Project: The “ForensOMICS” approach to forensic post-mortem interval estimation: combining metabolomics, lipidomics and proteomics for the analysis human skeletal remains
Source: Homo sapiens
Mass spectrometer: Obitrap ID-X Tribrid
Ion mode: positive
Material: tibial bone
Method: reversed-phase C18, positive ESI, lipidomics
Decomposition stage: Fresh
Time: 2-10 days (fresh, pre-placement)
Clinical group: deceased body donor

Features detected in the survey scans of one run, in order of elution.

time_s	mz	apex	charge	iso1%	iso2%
608	672.526	5.4e5	-	-	-
608	873.750	5.4e5	-	-	-
609	817.691	1.1e6	1	66	-
609	868.753	6.3e5	-	-	-
609	612.762	7.9e5	-	-	-
609	989.677	7.1e5	-	-	-
609	760.646	7.0e5	-	-	-
609	968.668	6.4e5	-	-	-
609	839.674	5.9e5	-	-	-
610	812.697	9.4e5	-	-	-
610	538.012	6.5e5	-	-	-
610	680.807	6.1e5	-	-	-
611	539.050	1.5e6	-	-	-
611	897.715	8.3e5	1	82	-
611	980.849	6.6e5	-	-	-
611	534.388	8.8e5	-	-	-
612	919.734	2.2e6	-	-	-
612	867.704	1.7e6	-	-	-
612	508.661	6.1e5	-	-	-
612	478.976	5.7e5	-	-	-
613	946.807	2.1e6	1	74	-
613	618.619	1.6e6	1	57	-
613	985.825	8.3e5	-	-	-
613	923.730	7.3e5	-	-	-
613	954.830	7.1e5	-	-	-
613	552.687	6.1e5	-	-	-
613	620.633	5.9e5	-	-	-
613	658.612	5.8e5	-	-	-
613	627.437	5.6e5	-	-	-
614	980.278	1.5e6	-	-	-
614	850.749	9.1e5	1	61	-
614	598.086	7.1e5	3	75	-
615	982.278	1.9e6	1	42	28
615	647.460	9.2e5	-	-	-
616	981.279	1.6e6	-	-	-
616	891.704	1.5e6	1	49	-
616	651.791	5.4e5	-	-	-
616	966.795	9.4e5	-	-	-
616	932.137	7.2e5	-	-	-
616	612.505	6.8e5	-	-	-
616	922.810	6.3e5	-	-	-
617	876.765	2.1e6	-	-	-
617	926.800	1.4e6	1	66	25
617	519.378	1.1e6	-	-	-
618	859.700	1.2e6	-	-	-
618	577.367	6.3e5	-	-	-
618	845.090	5.7e5	-	-	-
618	594.947	5.5e5	-	-	-
618	508.326	5.4e5	-	-	-
618	1008.740	2.4e6	-	-	-
618	865.689	1.6e6	1	51	-
618	877.768	1.3e6	-	-	-
618	910.125	1.1e6	-	-	-
618	917.719	8.9e5	-	-	-
618	903.130	8.0e5	-	-	-
618	1098.798	7.7e5	-	-	-
618	1054.772	6.7e5	-	-	-
618	1142.824	6.4e5	-	-	-
618	950.726	6.3e5	-	-	-
618	601.471	6.0e5	-	-	-
618	685.566	6.0e5	-	-	-
618	1012.866	5.4e5	-	-	-
618	965.785	5.4e5	-	-	-
619	911.808	1.6e6	-	-	-
619	884.781	1.0e6	-	-	-
619	968.809	6.0e5	-	-	-
619	849.737	5.4e5	-	-	-
619	824.698	7.9e5	-	-	-
619	722.630	6.2e5	-	-	-
620	1015.816	5.5e5	-	-	-
620	967.800	8.5e5	-	-	-
620	622.440	7.8e5	-	-	-
620	536.404	7.7e5	-	-	-
620	894.806	6.6e5	-	-	-
621	902.781	1.6e6	1	56	-
621	567.028	6.1e5	-	-	-
624	987.840	5.9e5	-	-	-
624	656.453	5.5e5	-	-	-
624	983.806	1.0e6	-	-	-
624	927.706	8.1e5	-	-	-
624	698.609	6.1e5	-	-	-
625	839.753	2.2e6	-	-	-
625	1010.858	1.6e6	1	67	-
625	1185.848	1.4e6	-	-	-
625	684.614	9.8e5	-	-	-
625	979.717	8.2e5	1	59	-
625	968.847	7.5e5	-	-	-
625	627.103	6.7e5	-	-	-
625	577.520	6.5e5	-	-	-
625	999.824	6.2e5	-	-	-
625	887.610	1.4e6	1	54	-
625	798.000	1.2e6	-	-	-
625	954.150	8.0e5	-	-	-
625	864.039	6.6e5	-	-	-
625	612.762	6.1e5	-	-	-
625	1020.879	6.0e5	1	61	-
625	363.311	5.5e5	-	-	-
627	974.837	1.6e6	1	53	-
627	573.488	9.9e5	-	-	-
627	994.752	9.1e5	-	-	-
627	840.759	7.8e5	-	-	-
627	846.755	6.5e5	-	-	-
627	985.826	6.4e5	-	-	-
627	1011.690	6.4e5	2	92	-
627	628.464	6.2e5	-	-	-
627	862.673	5.7e5	-	-	-
627	519.711	5.4e5	-	-	-
627	509.699	8.6e5	-	-	-
627	534.388	6.7e5	-	-	-
627	845.088	6.6e5	-	-	-
627	380.338	6.3e5	-	-	-
628	829.728	2.6e6	1	68	-
629	1052.766	2.5e6	-	-	-
629	643.407	1.7e6	-	-	-
629	945.651	1.4e6	-	-	-
629	753.974	1.4e6	-	-	-
629	967.665	1.3e6	2	80	-
629	1082.805	1.1e6	-	-	-
629	513.420	9.3e5	-	-	-
629	611.388	7.7e5	-	-	-
629	727.528	6.7e5	-	-	-
629	1054.771	6.6e5	-	-	-
629	744.654	5.6e5	-	-	-
629	685.617	5.5e5	-	-	-
629	923.638	1.7e6	2	119	-
629	888.111	1.5e6	-	-	-
629	842.026	7.2e5	-	-	-
630	687.934	1.1e6	-	-	-
630	973.816	5.8e5	-	-	-
630	710.631	2.6e6	1	54	20
630	840.728	2.0e6	1	56	-
630	868.758	1.5e6	1	53	-
630	872.773	1.4e6	1	55	-
630	1097.796	1.4e6	-	-	-
630	672.627	1.3e6	1	54	-
630	797.498	1.3e6	-	-	-
630	909.623	1.0e6	2	104	-
630	896.785	9.9e5	-	-	-
630	621.895	9.4e5	-	-	-
630	931.636	7.9e5	1	85	-
630	1038.778	7.0e5	-	-	-
631	994.864	2.5e6	1	60	30
631	920.820	1.9e6	-	-	-
631	865.597	1.9e6	-	-	-
631	880.615	1.7e6	-	-	-
631	1184.845	1.7e6	-	-	-
631	946.153	1.7e6	-	-	-
631	709.446	1.5e6	2	96	-
631	819.511	1.1e6	-	-	-
631	987.841	8.7e5	-	-	-
631	990.179	8.3e5	-	-	-
631	875.754	7.6e5	-	-	-
631	703.539	7.5e5	-	-	-
631	754.474	6.8e5	-	-	-
631	493.651	6.5e5	-	-	-
631	776.573	6.2e5	-	-	-
631	989.858	5.5e5	-	-	-
631	901.769	5.5e5	-	-	-
631	647.577	1.2e6	1	45	-
631	867.747	1.0e6	-	-	-
631	953.720	9.1e5	-	-	-
631	664.604	7.7e5	-	-	-
631	858.753	7.0e5	-	-	-
631	596.379	6.9e5	-	-	-
631	552.687	6.3e5	-	-	-
631	1022.893	6.1e5	-	-	-
631	1000.823	5.9e5	-	-	-
631	854.688	5.8e5	-	-	-
631	568.479	5.5e5	-	-	-
632	367.337	1.9e6	1	30	-
632	369.353	1.7e6	-	-	-
632	508.661	7.3e5	-	-	-
632	611.054	5.7e5	-	-	-
633	895.780	2.5e6	-	-	-
633	845.723	1.9e6	-	-	-
633	874.749	1.5e6	-	-	-
633	866.739	1.4e6	-	-	-
633	810.718	1.4e6	1	74	-
633	765.679	7.3e5	-	-	-
633	695.148	6.9e5	-	-	-
633	687.570	6.7e5	-	-	-
633	554.394	6.0e5	-	-	-
633	599.504	5.4e5	-	-	-
633	1054.297	2.0e6	1	95	-
634	868.708	8.8e5	-	-	-
634	627.437	5.8e5	-	-	-
635	1056.296	2.3e6	1	55	39
635	846.725	9.1e5	-	-	-
635	514.392	5.9e5	-	-	-
635	598.421	7.5e5	-	-	-
635	564.359	6.8e5	-	-	-
636	1140.819	2.2e6	-	-	-
636	902.628	1.5e6	-	-	-
636	986.837	1.4e6	-	-	-
636	790.690	1.4e6	1	61	-
636	844.587	1.2e6	-	-	-
636	820.013	1.2e6	-	-	-
636	925.747	1.1e6	-	-	-
636	841.525	1.1e6	-	-	-
636	863.537	9.0e5	-	-	-
